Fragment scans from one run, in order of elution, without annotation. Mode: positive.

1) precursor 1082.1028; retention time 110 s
-----
161.1061|100.0
144.0794|60.1
145.0796|20.3
117.0667|12.2
115.0386|11.9
162.1069|11.7
951.7354|10.7
105.0945|10.4
249.1425|10.2
1014.7932|9.2
248.0850|7.7
901.6024|7.7
831.6641|7.2
736.8714|6.0
369.4456|5.5
905.6645|5.2
144.1189|5.0
177.8106|4.7
-----

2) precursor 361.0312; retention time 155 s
-----
226.9883|100.0
228.9884|80.8
229.9883|37.7
292.9229|23.3
241.9239|21.1
282.0209|18.8
205.9077|18.5
280.8290|17.9
317.1768|17.6
158.9686|17.2
339.9948|17.2
151.9885|16.9
319.9582|16.6
271.0045|16.0
101.9502|15.3
159.9160|15.3
302.1848|15.0
223.9129|14.7
203.9014|14.4
320.8987|13.7
315.2339|13.1
148.0737|11.8
-----

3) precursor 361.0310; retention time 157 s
-----
228.9890|100.0
226.9895|82.8
229.9906|31.1
227.9975|19.7
112.9881|15.3
148.0756|15.3
119.0578|15.1
311.8506|13.7
341.2360|13.7
262.9045|13.0
145.0187|12.3
272.9275|12.3
313.1875|12.3
317.2793|12.3
300.8333|12.1
211.9591|11.8
260.8851|11.8
338.9275|11.8
228.0232|11.6
220.9091|11.4
197.8846|11.1
162.9602|10.9
-----

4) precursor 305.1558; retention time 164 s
-----
305.1553|100.0
214.8431|13.6
163.0238|11.3
143.0292|10.9
100.9739|10.7
176.0715|10.7
279.9123|10.7
195.0699|10.3
226.9666|10.3
174.0860|10.1
184.9534|10.1
120.0441|9.9
254.9182|9.9
205.0452|9.8
170.0164|9.4
114.0993|9.0
173.9233|9.0
226.9066|8.6
286.0018|8.2
252.9899|7.1
210.0569|6.7
240.0576|5.7
-----

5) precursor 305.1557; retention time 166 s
-----
305.1567|100.0
270.1433|10.4
170.0346|9.4
208.1432|9.1
250.0735|8.8
195.8713|8.6
197.1686|8.6
157.0148|8.2
163.0314|8.2
184.9832|7.8
246.8893|7.5
112.9987|7.3
249.2528|7.3
127.0041|7.2
285.1543|7.0
289.1608|7.0
282.9338|6.6
121.1039|6.4
247.9662|6.4
121.0653|6.3
146.0559|6.1
237.8764|6.1
-----

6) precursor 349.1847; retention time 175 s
-----
349.1830|100.0
278.0778|15.9
186.0841|14.3
264.8867|14.3
133.0653|13.8
208.9076|13.6
112.0889|13.1
166.9684|13.1
127.0334|12.9
171.0562|12.9
251.1545|12.9
306.9502|12.9
162.9173|12.0
209.0891|11.7
277.9948|11.5
251.0725|11.1
253.1644|10.6
215.0827|10.4
212.1072|10.1
256.9499|10.1
259.1430|10.1
293.1035|10.1
-----

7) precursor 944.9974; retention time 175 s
-----
944.9960|100.0
135.0053|80.3
309.1613|77.3
255.0457|72.7
522.0751|68.2
747.0264|68.2
654.0949|62.1
728.7704|62.1
819.0533|53.0
798.7281|50.0
790.8004|48.5
808.7314|39.4
852.6475|25.8
-----

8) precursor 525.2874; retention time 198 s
-----
525.2858|100.0
322.3544|12.9
505.8814|12.2
214.1580|10.7
456.7217|10.2
313.0465|10.1
101.0379|9.5
346.2392|9.5
136.0732|9.4
112.9880|9.0
233.1302|9.0
467.1025|9.0
384.8781|8.5
220.0756|8.4
470.9039|8.4
235.1004|7.9
194.0039|7.5
451.2346|7.5
295.1064|7.4
307.1414|7.4
363.1155|7.2
227.0834|6.5
-----

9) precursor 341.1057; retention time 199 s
-----
124.0878|100.0
184.0828|22.8
121.0381|22.5
191.0546|22.2
165.9691|21.8
240.8381|20.3
301.1368|19.9
110.0688|19.6
123.0696|19.3
151.0915|19.3
122.0693|19.0
209.0800|19.0
123.1160|18.4
153.1386|18.4
217.8580|18.0
195.0336|17.7
216.9952|17.7
125.0948|17.1
160.0717|16.8
214.9187|16.8
232.0482|16.1
233.9117|16.1
-----

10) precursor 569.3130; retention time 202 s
-----
569.3192|100.0
207.0765|21.7
162.9425|21.4
371.8523|20.1
423.4081|20.1
209.1580|19.5
190.0906|18.9
245.1039|18.2
509.8241|18.2
127.0287|17.9
447.9183|17.6
420.4361|17.3
107.9703|16.7
523.0345|16.7
148.0566|16.4
290.9505|16.4
353.1841|16.4
458.0841|16.0
302.1497|15.7
345.0777|15.7
268.1257|15.4
290.1194|15.4
-----

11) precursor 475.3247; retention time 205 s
-----
475.3265|100.0
473.3172|24.8
237.9962|22.5
387.1384|17.9
248.9167|17.6
157.0771|17.0
139.0493|16.1
135.0029|15.8
320.0576|15.6
235.0945|15.0
327.8989|15.0
333.9958|15.0
246.1082|14.1
432.8006|13.8
123.0919|13.3
300.9301|13.0
337.0689|13.0
416.1582|13.0
388.9221|12.7
266.9050|12.4
120.0855|12.1
277.2153|11.8
-----

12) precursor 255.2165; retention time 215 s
-----
114.1028|100.0
196.1690|66.1
125.0957|61.3
97.0768|47.0
195.1839|28.3
97.1027|25.2
142.1236|18.9
197.1689|17.2
107.0853|16.9
98.0591|16.2
111.0945|14.4
154.1252|14.1
98.1050|11.1
229.1728|11.1
166.9786|10.9
97.9927|10.8
112.0804|10.3
116.9937|10.3
148.9346|10.3
118.9086|9.9
132.1211|9.9
238.1959|9.8
-----

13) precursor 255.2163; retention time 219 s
-----
196.1685|100.0
114.1034|61.3
140.0833|41.8
125.0939|40.6
197.1708|39.6
195.1864|34.4
154.1197|32.6
98.0598|25.0
188.9757|23.5
97.0773|21.3
107.0836|21.3
109.1024|20.7
171.0146|20.4
166.0388|19.5
238.1861|18.9
160.9849|18.3
95.0868|18.0
105.0316|18.0
98.1090|17.7
113.0772|17.4
115.1072|17.4
223.0770|17.4
-----

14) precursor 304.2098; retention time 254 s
-----
304.2078|100.0
221.1399|47.4
162.0906|37.1
161.0806|33.0
204.1343|24.9
105.0681|22.0
205.1389|21.1
203.1278|20.4
147.0664|19.8
215.1349|17.7
261.1508|16.6
189.0778|16.2
121.1017|15.5
157.0995|14.6
174.1018|14.4
224.9055|14.4
244.1669|14.4
207.0886|13.7
61.0642|13.5
163.0966|13.5
218.0958|13.5
188.1064|13.3
-----

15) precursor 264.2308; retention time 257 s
-----
264.2282|100.0
149.1001|13.0
246.2160|12.6
147.1116|12.3
181.9081|11.6
148.9057|11.2
190.1678|11.2
175.0041|11.1
210.9288|11.1
204.8491|10.2
200.0664|10.1
201.0547|10.1
122.9818|9.7
185.0649|9.7
241.0861|9.0
95.0854|8.9
177.1617|8.9
221.9284|8.9
156.9927|8.7
165.9338|8.7
136.0643|8.2
141.0278|8.2
-----

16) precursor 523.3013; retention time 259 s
-----
226.2155|100.0
224.2042|29.4
227.2169|24.4
252.1997|21.4
501.1980|19.6
521.2391|18.1
391.0058|16.6
304.1534|16.1
241.1849|15.6
349.8862|15.6
221.1344|15.1
347.1850|14.8
212.9429|14.6
141.0231|14.3
509.1916|13.8
440.1148|13.6
464.1877|13.3
337.1682|13.1
167.1460|12.8
250.0960|12.8
504.1251|12.6
153.0775|12.1
-----

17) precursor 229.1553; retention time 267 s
-----
229.1574|100.0
209.1068|13.9
210.1199|7.3
93.0741|7.2
185.1246|6.5
224.9430|6.4
209.1413|6.4
192.1435|6.1
156.1138|5.8
157.0701|5.6
167.1017|5.6
212.2351|5.6
105.9618|5.5
208.1466|5.5
185.0379|5.3
188.9623|5.3
121.0999|5.2
124.0834|5.2
183.1235|5.2
193.1103|5.2
159.0930|5.1
160.0346|5.1
-----

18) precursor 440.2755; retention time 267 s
-----
296.2921|100.0
342.3087|27.3
297.2914|15.3
296.3396|10.8
98.9854|8.9
289.9168|8.9
217.1251|8.8
123.0392|7.9
292.9848|7.9
253.0604|7.8
189.1538|7.4
315.3124|7.4
374.0364|7.1
243.0091|7.0
285.0107|7.0
241.9709|6.8
245.0703|6.8
293.0905|6.8
307.1355|6.8
314.1578|6.8
380.2240|6.7
233.1159|6.5
-----

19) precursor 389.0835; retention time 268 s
-----
221.9908|100.0
121.0642|61.0
223.9904|49.2
344.0513|34.9
143.0767|25.2
197.1104|23.7
357.1455|23.7
119.0843|22.4
256.0959|21.8
144.9256|19.6
134.0641|19.0
248.9989|18.4
290.0589|18.4
263.0730|17.8
238.9063|17.1
123.0987|16.5
336.9637|16.5
371.1856|16.5
109.0651|15.9
162.0904|15.9
312.9136|15.9
163.0979|15.6
-----

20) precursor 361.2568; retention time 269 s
-----
361.2596|100.0
121.1007|75.4
114.1028|72.4
203.1429|66.3
231.1344|66.3
343.2410|40.5
189.1258|38.0
283.2179|37.4
187.1472|32.5
301.2303|32.5
284.2039|32.2
186.1282|31.6
232.1655|28.5
285.2072|27.6
344.2374|27.6
326.2165|26.7
187.1173|23.3
302.2133|23.3
212.1363|22.7
303.2147|22.4
112.0854|21.8
171.1172|21.8
-----

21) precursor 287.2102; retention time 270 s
-----
287.2085|100.0
151.0894|33.8
252.9333|22.6
114.9556|21.3
125.1054|21.3
253.8869|20.1
137.1364|18.6
137.0725|18.0
181.9724|17.7
178.9939|16.8
95.0833|16.5
243.0738|16.5
259.2167|16.5
92.0592|15.9
135.1140|15.9
233.1276|15.6
242.9435|15.6
99.1050|15.2
131.0004|15.2
159.0941|14.9
179.0179|14.6
204.1289|14.6
-----

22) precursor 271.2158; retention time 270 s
-----
271.2147|100.0
136.0994|45.1
135.0912|23.3
177.1371|12.7
256.1932|11.6
137.1078|11.2
201.1379|7.4
198.0809|6.8
257.2020|6.2
188.1280|5.9
192.8860|5.8
241.1662|5.7
178.1452|5.5
228.1558|5.4
133.0860|5.2
165.1424|5.2
215.1556|5.0
242.1779|5.0
122.0887|4.9
174.1149|4.8
227.1618|4.8
255.9650|4.8
-----

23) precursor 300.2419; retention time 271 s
-----
257.2001|100.0
258.1996|21.6
220.1028|15.5
128.0674|13.5
175.0699|13.2
227.1620|13.2
221.9758|12.6
157.0600|12.4
235.1651|12.4
189.1318|12.1
136.0596|11.7
150.0395|11.7
160.1125|11.7
136.9199|11.0
161.1366|10.8
169.0948|10.6
254.8648|10.4
128.0449|10.2
147.0899|9.9
224.9269|9.9
230.1904|9.9
284.0872|9.7
-----

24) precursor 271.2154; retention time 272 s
-----
271.2165|100.0
135.0899|96.0
136.0985|61.0
202.1476|28.1
201.1345|24.2
177.1357|22.9
138.1077|20.0
109.0588|18.9
94.0789|18.2
159.1143|17.6
256.1935|17.6
152.1064|17.4
95.0698|17.1
189.9317|17.1
199.1281|17.1
162.1182|16.1
151.1262|15.8
158.0892|15.8
203.1548|15.8
188.1274|15.5
119.0824|15.3
122.0829|15.0
-----

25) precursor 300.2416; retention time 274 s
-----
257.2007|100.0
163.1219|21.3
273.2377|19.0
94.0649|18.9
258.2053|17.6
162.1308|17.3
161.1318|14.3
159.1154|13.6
121.0778|11.8
174.1310|11.5
158.0967|11.3
135.0215|10.9
108.0842|10.8
217.9790|10.8
107.0604|10.6
197.1326|10.6
214.1526|10.6
255.1888|10.6
195.0341|10.4
200.1442|10.1
257.2818|10.1
122.0781|9.9
-----

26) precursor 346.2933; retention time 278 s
-----
282.2783|100.0
283.2792|24.0
301.1857|19.8
167.1046|19.3
167.1380|17.9
264.9319|17.9
158.9309|17.6
206.0468|16.8
310.2748|16.5
142.1216|16.2
147.1041|15.1
283.2119|14.9
157.0373|14.6
186.9455|13.8
201.1371|13.8
238.2542|13.8
147.0776|13.5
254.1817|13.5
205.0368|13.2
300.2863|13.2
283.1281|13.0
113.0580|12.7
-----

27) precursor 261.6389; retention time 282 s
-----
253.1366|100.0
113.9871|73.3
173.1322|73.3
235.1350|70.9
107.0844|61.7
155.0020|61.7
198.0927|60.0
188.1044|59.2
157.1027|58.3
120.0860|56.7
162.0957|55.0
95.1030|52.5
209.9337|52.5
218.1382|52.5
222.1363|52.5
223.1043|52.5
191.0089|51.7
195.1931|49.1
216.0951|49.1
224.2026|49.1
114.9858|47.5
210.9355|46.7
-----

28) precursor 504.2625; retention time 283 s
-----
504.2650|100.0
486.2579|14.5
360.6601|7.6
423.1353|7.2
489.3090|7.2
107.0525|7.0
301.2040|7.0
417.0453|6.8
442.2476|6.8
193.0911|6.6
387.0812|6.6
424.2742|6.6
180.0210|6.5
151.0923|6.4
421.1440|6.4
196.9459|6.0
419.1145|5.9
354.6682|5.7
458.6653|5.6
462.2440|5.6
276.1868|5.4
458.2009|5.4
-----

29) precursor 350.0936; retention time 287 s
-----
259.0818|100.0
269.1089|20.3
214.9893|19.9
215.1644|19.9
249.0709|19.0
305.1154|18.1
192.8722|17.1
138.0913|16.8
250.2186|16.2
185.0918|15.6
121.0691|15.0
201.0950|14.6
93.0720|14.0
157.1073|14.0
169.0993|14.0
272.8819|14.0
97.9691|13.7
214.9193|13.7
216.9283|13.7
230.1864|13.7
238.1377|13.7
139.0847|13.4
-----

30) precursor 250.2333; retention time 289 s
-----
248.2139|100.0
149.0612|88.2
121.0287|36.4
205.1244|32.1
119.0845|24.6
161.1278|20.3
106.0762|20.1
150.0631|20.1
231.0687|20.1
236.1057|20.1
210.1380|18.9
99.9885|18.6
111.0084|18.6
135.1150|18.6
165.1346|18.6
107.0824|18.1
123.0831|17.2
159.1166|16.9
125.1049|16.3
199.1494|15.5
233.1123|15.5
245.0105|15.5
-----

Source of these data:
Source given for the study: Scleractinia
Mass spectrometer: maXis
Preparation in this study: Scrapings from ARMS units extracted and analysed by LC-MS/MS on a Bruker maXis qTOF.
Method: maXis qTOF LC-MS
Setting: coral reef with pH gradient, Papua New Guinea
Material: ARMS unit scrapings
Project: Papua New Guinea pH gradient ARMS
Keywords: marine, coral, ARMS
